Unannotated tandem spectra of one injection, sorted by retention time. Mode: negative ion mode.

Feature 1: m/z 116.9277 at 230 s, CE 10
strong (>30%): 116.9255

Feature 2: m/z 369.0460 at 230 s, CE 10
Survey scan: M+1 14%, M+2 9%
strong (>30%): 129.0177 218.8786 327.8515 321.8527 245.8934 218.8010 101.9705 186.9029 304.9096 235.8732 191.0201 325.8416 369.0447

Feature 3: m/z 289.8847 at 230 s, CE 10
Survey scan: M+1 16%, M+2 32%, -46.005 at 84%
strong (>30%): 206.8683 192.0420 209.8723 227.8431

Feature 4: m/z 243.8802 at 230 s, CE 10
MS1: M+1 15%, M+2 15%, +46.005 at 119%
strong (>30%): 130.9687 205.8275 157.8951 179.0345
medium (5-30%): 126.9689 201.0106

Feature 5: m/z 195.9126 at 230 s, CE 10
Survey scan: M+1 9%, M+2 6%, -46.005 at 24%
strong (>30%): 132.9034

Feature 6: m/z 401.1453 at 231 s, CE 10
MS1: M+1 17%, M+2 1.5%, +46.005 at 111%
strong (>30%): 243.8864 401.1486 331.8936
medium (5-30%): 201.8900 244.8941 324.7731

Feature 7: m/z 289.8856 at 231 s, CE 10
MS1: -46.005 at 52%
strong (>30%): 201.8849 201.8930 245.8630 209.8597 173.8923 247.8579 172.9566 147.8931 273.8827
medium (5-30%): 161.8933

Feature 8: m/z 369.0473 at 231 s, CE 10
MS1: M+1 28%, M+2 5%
strong (>30%): 191.0231 201.0564 295.1020 219.0781 285.8513 191.8577 85.0289 164.9275 325.9422 302.0127 135.0441
medium (5-30%): 308.7950 191.0287 132.0213

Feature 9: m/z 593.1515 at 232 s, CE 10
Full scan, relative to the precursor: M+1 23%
strong (>30%): 383.0817 503.7330 550.0427 550.0580 280.1109 593.1581 456.7575 324.9467 473.1106 546.6743 349.8033 384.9866
medium (5-30%): 243.0121 542.8172

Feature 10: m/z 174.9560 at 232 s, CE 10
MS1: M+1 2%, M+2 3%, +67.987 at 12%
strong (>30%): 159.8936

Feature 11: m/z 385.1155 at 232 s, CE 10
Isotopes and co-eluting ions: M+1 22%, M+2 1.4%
strong (>30%): 190.0291 205.0490 252.0099 206.0547 114.0156 187.2170 347.2096 84.8763 189.0291 82.9470 266.0825
medium (5-30%): 247.0638 224.0688 385.1190

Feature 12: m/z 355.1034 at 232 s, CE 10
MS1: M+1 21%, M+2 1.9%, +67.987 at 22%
strong (>30%): 160.0174 193.0525 175.0392 303.8463
medium (5-30%): 339.8635 134.0364 176.0435 204.8352 337.0886 148.9184 222.8422

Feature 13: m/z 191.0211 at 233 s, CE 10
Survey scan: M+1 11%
strong (>30%): 176.8962

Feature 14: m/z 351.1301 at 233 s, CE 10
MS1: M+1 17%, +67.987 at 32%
strong (>30%): 191.0591 286.8442 193.0503 193.0546 175.0445 351.1287 132.0238 265.8291
medium (5-30%): 160.0223 221.8707 146.9402 294.0002 160.0157

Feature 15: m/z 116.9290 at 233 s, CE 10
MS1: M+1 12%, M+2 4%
strong (>30%): 116.9279
medium (5-30%): 99.9239

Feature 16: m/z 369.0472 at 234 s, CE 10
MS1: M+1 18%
strong (>30%): 191.0229 111.0096 281.8405 113.0531 209.0319
medium (5-30%): 307.6890 260.8402 211.9958 312.2831

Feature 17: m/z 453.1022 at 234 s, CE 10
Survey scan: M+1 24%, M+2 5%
strong (>30%): 278.8282 190.0269 252.9670 290.9798 344.7668 274.0417 281.7710 340.7653 274.8576 272.9713 58.9341
medium (5-30%): 386.1196 223.0608 321.8590

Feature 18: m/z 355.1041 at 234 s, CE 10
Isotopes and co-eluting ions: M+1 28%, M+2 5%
strong (>30%): 161.0246 178.0239 191.0530 175.0464 209.8755 203.8297
medium (5-30%): 267.8256 201.9184 160.0170 243.8818 274.0682 150.9151 164.0485 175.0391

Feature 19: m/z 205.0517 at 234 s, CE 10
strong (>30%): 114.0913 138.9455

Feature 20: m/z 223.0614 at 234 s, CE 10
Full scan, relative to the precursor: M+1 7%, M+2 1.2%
strong (>30%): 114.9918 169.8613 180.9148

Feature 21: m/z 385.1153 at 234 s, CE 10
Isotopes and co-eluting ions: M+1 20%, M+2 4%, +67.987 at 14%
strong (>30%): 205.0515
medium (5-30%): 190.0302 385.1179 223.0620 175.0039 224.0633 206.0557 225.8721 348.7780 243.8824 317.8770 219.0668 173.0134 227.2711

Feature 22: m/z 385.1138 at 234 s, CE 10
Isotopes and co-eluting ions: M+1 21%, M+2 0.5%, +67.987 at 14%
strong (>30%): 205.0512 243.8835 141.9641 190.0265 84.0174 385.1101 175.0063 149.0330 211.8671 224.0642 341.1210 208.0376 126.9980
medium (5-30%): 377.9489

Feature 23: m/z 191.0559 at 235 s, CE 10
strong (>30%): 85.0330 191.0585 147.9314
medium (5-30%): 191.0532

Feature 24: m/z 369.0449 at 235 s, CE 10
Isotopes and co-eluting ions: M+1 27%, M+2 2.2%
strong (>30%): 191.0199 322.8582 306.8281 171.9451 192.0213 324.8679 89.0257 130.9651

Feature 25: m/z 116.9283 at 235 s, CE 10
strong (>30%): 116.9268 99.9216

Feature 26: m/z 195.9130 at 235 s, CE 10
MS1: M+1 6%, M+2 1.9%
strong (>30%): 158.8944

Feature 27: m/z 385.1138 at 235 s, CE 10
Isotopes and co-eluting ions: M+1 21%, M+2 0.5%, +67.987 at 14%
strong (>30%): 339.8703 119.0142 385.1145 225.8674 243.8785 180.9652 303.8481 228.8935 244.8760
medium (5-30%): 205.8542 164.9281 246.8740 238.0655 244.0860

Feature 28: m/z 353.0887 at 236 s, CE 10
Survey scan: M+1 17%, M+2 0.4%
strong (>30%): 191.0565 353.0909 93.0405 341.1359 165.0538
medium (5-30%): 171.0298 294.8286 299.2516 303.8519 85.0289 93.0319 268.8193 204.7574 148.8964

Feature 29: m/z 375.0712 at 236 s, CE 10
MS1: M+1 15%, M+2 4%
strong (>30%): 130.9654 174.9576 195.9136 135.0441 375.0669 375.0751
medium (5-30%): 242.9461

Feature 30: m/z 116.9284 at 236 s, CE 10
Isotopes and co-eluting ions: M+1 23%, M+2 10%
strong (>30%): 116.9294

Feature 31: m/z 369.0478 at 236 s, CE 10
strong (>30%): 161.9073 134.0369 324.8596 282.9765 164.9247 235.8608 278.8493 209.0283 283.1513

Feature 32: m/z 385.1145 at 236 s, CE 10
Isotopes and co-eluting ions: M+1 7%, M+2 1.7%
strong (>30%): 205.0516 225.8729 243.8814 209.8740 244.8782 148.0165 223.0608 191.2465 319.8768 273.8909 195.0624 228.8837 271.8851 205.0456

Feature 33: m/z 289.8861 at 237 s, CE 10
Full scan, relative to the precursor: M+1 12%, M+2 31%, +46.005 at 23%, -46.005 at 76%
strong (>30%): 285.1287 223.0607 132.9060 204.4449

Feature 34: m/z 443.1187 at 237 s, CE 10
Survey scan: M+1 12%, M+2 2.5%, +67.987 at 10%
strong (>30%): 134.0370 374.0768 193.0541 329.8829 249.0701 246.8918 433.0998 135.0480 243.9672 443.1176 241.8277 328.8595
medium (5-30%): 58.9305 332.0205

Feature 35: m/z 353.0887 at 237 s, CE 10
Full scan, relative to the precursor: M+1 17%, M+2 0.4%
strong (>30%): 191.0616 191.0567 223.8877
medium (5-30%): 191.0500 291.7684 153.0798 353.0857 247.8188 148.9183 207.1324 219.8370 223.0881 234.8743 215.0774

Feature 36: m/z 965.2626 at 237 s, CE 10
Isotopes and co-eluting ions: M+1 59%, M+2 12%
strong (>30%): 768.6548 965.2516 624.1750 805.2093 315.0544 919.0581 771.0610
medium (5-30%): 785.1796 713.1721

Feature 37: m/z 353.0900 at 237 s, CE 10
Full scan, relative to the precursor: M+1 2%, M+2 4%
strong (>30%): 191.0579 246.7873 176.0419 260.9673 269.1043 134.0374
medium (5-30%): 206.8525 161.0233 239.9074 307.8967 250.8439 309.1409

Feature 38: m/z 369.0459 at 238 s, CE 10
strong (>30%): 123.0455 189.0590 147.0282 105.0362 148.0326 369.0403
medium (5-30%): 289.8416 191.0278 145.9323 217.2742

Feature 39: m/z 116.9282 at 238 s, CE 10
strong (>30%): 99.9312 116.9293 99.9235

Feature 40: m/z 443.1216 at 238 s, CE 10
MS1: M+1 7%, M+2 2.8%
strong (>30%): 397.8602 266.8117 282.8542 398.8536 443.1210 359.8718
medium (5-30%): 113.0290 293.7664 299.0298

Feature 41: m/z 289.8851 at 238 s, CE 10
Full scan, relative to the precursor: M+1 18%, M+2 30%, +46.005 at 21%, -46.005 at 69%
strong (>30%): 208.8569 245.8686 207.8551 202.0031 201.8837 229.8705 274.8742
medium (5-30%): 226.8773

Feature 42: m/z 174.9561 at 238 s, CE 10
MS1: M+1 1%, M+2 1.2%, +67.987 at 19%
strong (>30%): 130.9651

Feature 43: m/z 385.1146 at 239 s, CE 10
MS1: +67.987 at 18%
strong (>30%): 205.1270 205.0504 223.0618 385.1149 191.0363 205.0593 276.8918 193.0195 377.8664 295.0783 164.0451 208.0370 244.8829 323.8641

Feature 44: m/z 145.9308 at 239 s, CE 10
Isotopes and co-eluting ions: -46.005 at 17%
strong (>30%): 113.3360 118.9649

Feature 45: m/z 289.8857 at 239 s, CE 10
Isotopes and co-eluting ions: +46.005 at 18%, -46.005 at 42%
strong (>30%): 243.8785 207.8630 245.8659 246.8825 127.9554 201.8899

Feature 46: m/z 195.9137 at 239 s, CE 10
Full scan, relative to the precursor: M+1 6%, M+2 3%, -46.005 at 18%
strong (>30%): 62.6463 150.9151 129.0545

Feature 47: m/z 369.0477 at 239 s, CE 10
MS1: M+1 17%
strong (>30%): 369.0458 353.8317 174.9587
medium (5-30%): 323.8411 234.9117 191.0168 334.7647 147.0303 281.8470 230.1190 284.8062 288.9240

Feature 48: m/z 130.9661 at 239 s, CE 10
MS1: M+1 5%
strong (>30%): 72.1134

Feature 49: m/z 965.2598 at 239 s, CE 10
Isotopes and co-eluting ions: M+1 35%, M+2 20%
strong (>30%): 965.2567 850.6097
medium (5-30%): 829.1161 314.0375 784.1813 496.1336 623.1631 315.0519

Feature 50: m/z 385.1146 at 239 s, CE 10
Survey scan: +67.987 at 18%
strong (>30%): 265.0721 257.0034 225.8741 207.8464 223.0598 243.8784 225.8676 276.1053 228.8936 226.8752 210.8648 221.0831 227.8769 180.9125

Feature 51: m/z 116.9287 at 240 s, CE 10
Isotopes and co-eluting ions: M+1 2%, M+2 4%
strong (>30%): 99.9265 80.4716

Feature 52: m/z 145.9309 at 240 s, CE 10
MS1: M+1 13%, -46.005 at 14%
strong (>30%): 91.0222

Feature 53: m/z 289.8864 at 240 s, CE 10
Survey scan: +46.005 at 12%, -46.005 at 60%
strong (>30%): 141.0575 229.8651 227.8827 226.8908 245.8590
medium (5-30%): 225.8683 225.8842 227.8476 173.8898

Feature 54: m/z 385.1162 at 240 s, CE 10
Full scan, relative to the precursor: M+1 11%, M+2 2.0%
strong (>30%): 369.8691 243.8886 243.9003 225.8709 245.8809 281.0139 149.9068 209.0348 223.0642 255.9103
medium (5-30%): 289.8939

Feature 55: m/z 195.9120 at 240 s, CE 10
strong (>30%): 149.9124

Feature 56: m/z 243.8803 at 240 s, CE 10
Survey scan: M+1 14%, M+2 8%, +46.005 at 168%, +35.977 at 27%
strong (>30%): 168.9060 174.9576 147.8925

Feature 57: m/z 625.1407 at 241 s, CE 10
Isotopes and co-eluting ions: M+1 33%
strong (>30%): 625.1418 316.0246 300.0272
medium (5-30%): 429.0788 301.0317 261.9908 604.3926 271.0306 372.4462 388.0302 523.0095 66.0876 271.0211 150.9983

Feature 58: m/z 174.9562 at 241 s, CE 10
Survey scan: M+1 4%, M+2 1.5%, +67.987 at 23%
strong (>30%): 147.9638

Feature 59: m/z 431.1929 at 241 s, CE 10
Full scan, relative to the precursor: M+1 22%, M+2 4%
strong (>30%): 431.1945 153.0873 101.0250 318.8029 302.7555 372.8049 283.1044 323.7714 280.7882 223.1358 431.1874
medium (5-30%): 300.7949

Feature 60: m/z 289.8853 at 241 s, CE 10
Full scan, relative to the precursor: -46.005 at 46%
strong (>30%): 243.8790 225.8643 148.8943 272.8739 156.9539 227.8474 271.8794

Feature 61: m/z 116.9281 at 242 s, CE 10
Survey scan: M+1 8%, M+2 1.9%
strong (>30%): 102.9330 116.9279 99.9243

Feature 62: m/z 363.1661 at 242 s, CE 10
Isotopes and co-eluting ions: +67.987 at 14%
strong (>30%): 363.1650 190.8719 249.8512 183.1060 275.9589 232.8237
medium (5-30%): 101.9408

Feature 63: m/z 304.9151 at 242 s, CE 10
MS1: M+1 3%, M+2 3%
strong (>30%): 215.9329 223.8723 225.8665 244.8797 207.8544 207.8591
medium (5-30%): 242.8179 243.8779 148.1736

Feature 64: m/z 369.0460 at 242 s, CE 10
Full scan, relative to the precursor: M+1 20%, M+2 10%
strong (>30%): 301.0942 300.1878 99.9246 252.8103 160.9207 323.8486 233.8578 209.0323 234.8585 191.0179

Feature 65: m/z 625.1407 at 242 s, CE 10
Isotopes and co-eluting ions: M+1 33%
strong (>30%): 625.1432
medium (5-30%): 316.0216 259.0264 316.0309
weak (<5%): 261.0353 300.0144 558.6381 300.0256 570.4144 465.1066 287.0288 317.0258 585.5428 302.0433

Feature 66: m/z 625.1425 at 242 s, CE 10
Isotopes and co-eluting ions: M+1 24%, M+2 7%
strong (>30%): 625.1446
medium (5-30%): 316.0208 408.9792 151.0045 130.8875 439.7739 317.0317 592.1080
weak (<5%): 418.9241 183.0117 224.8776 562.2561 496.5654 101.8646

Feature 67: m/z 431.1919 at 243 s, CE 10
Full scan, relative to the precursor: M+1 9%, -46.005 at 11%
strong (>30%): 385.1829 363.1627 232.8294 242.9439
medium (5-30%): 218.9967

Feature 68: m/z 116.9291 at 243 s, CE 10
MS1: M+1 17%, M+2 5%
strong (>30%): 116.9291

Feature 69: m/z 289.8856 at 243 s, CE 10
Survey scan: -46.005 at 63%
strong (>30%): 228.8506 136.9362 207.8598 227.8858 229.8504 245.1024

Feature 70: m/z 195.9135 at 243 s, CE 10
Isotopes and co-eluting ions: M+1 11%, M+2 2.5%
strong (>30%): 176.9076 99.0447 152.8955 149.9069
medium (5-30%): 176.8926

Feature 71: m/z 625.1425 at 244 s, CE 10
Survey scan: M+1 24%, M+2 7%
strong (>30%): 625.1468 316.0256 317.0238 392.7939 299.0161
medium (5-30%): 427.8141 476.7113 424.7801 580.9156 368.8581 488.7626 608.0602

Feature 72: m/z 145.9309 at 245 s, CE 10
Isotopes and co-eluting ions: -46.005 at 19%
strong (>30%): 80.9977

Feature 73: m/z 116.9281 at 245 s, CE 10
strong (>30%): 99.9277

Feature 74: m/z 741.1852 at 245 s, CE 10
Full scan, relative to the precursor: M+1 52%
strong (>30%): 741.1937 720.9031 389.9200 271.0220 707.9072 365.7096 547.1525
medium (5-30%): 723.1602 736.8555 544.7100 555.2656 300.0244 406.7491

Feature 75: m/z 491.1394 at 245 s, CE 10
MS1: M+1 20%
strong (>30%): 151.0389 426.8167 206.8502 227.8856 381.8305 208.0336 89.0253 293.0932
medium (5-30%): 424.8143 445.9590 335.3725 89.0216 447.0137 491.1383

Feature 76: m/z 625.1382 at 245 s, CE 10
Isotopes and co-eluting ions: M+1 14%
strong (>30%): 625.1329 345.9633 546.8167 537.1777 582.2876 250.8400
medium (5-30%): 343.9416 317.0430 346.8991 507.6736 369.7416 526.7858 376.8262

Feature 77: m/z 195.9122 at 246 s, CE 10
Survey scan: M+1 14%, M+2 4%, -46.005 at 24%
strong (>30%): 135.9017

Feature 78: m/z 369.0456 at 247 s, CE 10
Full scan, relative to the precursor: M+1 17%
strong (>30%): 146.9571 191.0216 188.9135 233.8537 347.0049
medium (5-30%): 324.0631 159.8934 323.8593 310.8049

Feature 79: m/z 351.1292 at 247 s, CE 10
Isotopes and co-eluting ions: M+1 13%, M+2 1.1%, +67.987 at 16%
strong (>30%): 351.1284 113.0231 174.8787
medium (5-30%): 249.0636 247.8191 338.9374

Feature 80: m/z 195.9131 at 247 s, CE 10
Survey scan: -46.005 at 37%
strong (>30%): 196.0710

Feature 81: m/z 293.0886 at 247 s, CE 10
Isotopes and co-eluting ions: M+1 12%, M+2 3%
strong (>30%): 232.8259 228.9216

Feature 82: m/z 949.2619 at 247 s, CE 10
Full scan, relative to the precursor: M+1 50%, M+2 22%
strong (>30%): 949.2599
medium (5-30%): 895.8203 647.1570 787.2072 411.1212 549.1673 752.7189 297.0396 331.0388 130.8848 300.0299 810.2108 810.2697

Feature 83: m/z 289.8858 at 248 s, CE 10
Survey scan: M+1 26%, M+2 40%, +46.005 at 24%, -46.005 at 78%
strong (>30%): 226.8802 273.8651 225.8672 226.8671 227.8526

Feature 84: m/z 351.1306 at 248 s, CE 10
strong (>30%): 85.0285 336.7880 260.8471 216.8183 239.9080 351.1283 227.0301 307.8656 306.8882 155.9430

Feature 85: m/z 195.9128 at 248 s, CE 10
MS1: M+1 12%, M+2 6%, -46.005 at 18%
strong (>30%): 144.0255 94.9797

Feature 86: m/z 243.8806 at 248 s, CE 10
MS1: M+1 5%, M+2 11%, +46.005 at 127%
strong (>30%): 173.0850 174.9523 227.8493 136.9384 226.8731

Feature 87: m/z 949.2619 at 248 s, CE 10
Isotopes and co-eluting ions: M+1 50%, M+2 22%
strong (>30%): 949.2591 495.1198
medium (5-30%): 297.0417 898.6141 315.0605 780.4381 221.0501 497.1239 752.4609 315.0516 749.0027 333.0616 675.5016 803.2411

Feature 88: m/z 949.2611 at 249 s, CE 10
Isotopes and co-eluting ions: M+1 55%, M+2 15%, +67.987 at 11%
strong (>30%): 949.2646
medium (5-30%): 301.0299 450.4991 787.2003 389.0803 493.9200 852.6287 788.2164 793.0446 812.9228 647.1713 937.8806 622.1902 621.1871

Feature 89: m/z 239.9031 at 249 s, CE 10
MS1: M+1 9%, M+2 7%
strong (>30%): 130.9647 174.9573 150.9148 148.8994 152.9219 56.9265 131.8971

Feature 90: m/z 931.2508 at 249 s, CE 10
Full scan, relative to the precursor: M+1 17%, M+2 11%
strong (>30%): 931.2601 542.7541 885.8909 315.0482
medium (5-30%): 886.8181 772.1956 315.0605 752.1849 489.1944 769.1871 748.8372

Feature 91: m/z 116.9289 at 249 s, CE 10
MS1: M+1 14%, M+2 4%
strong (>30%): 116.9265
medium (5-30%): 117.2754

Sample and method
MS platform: Waters SYNAPT G2-S
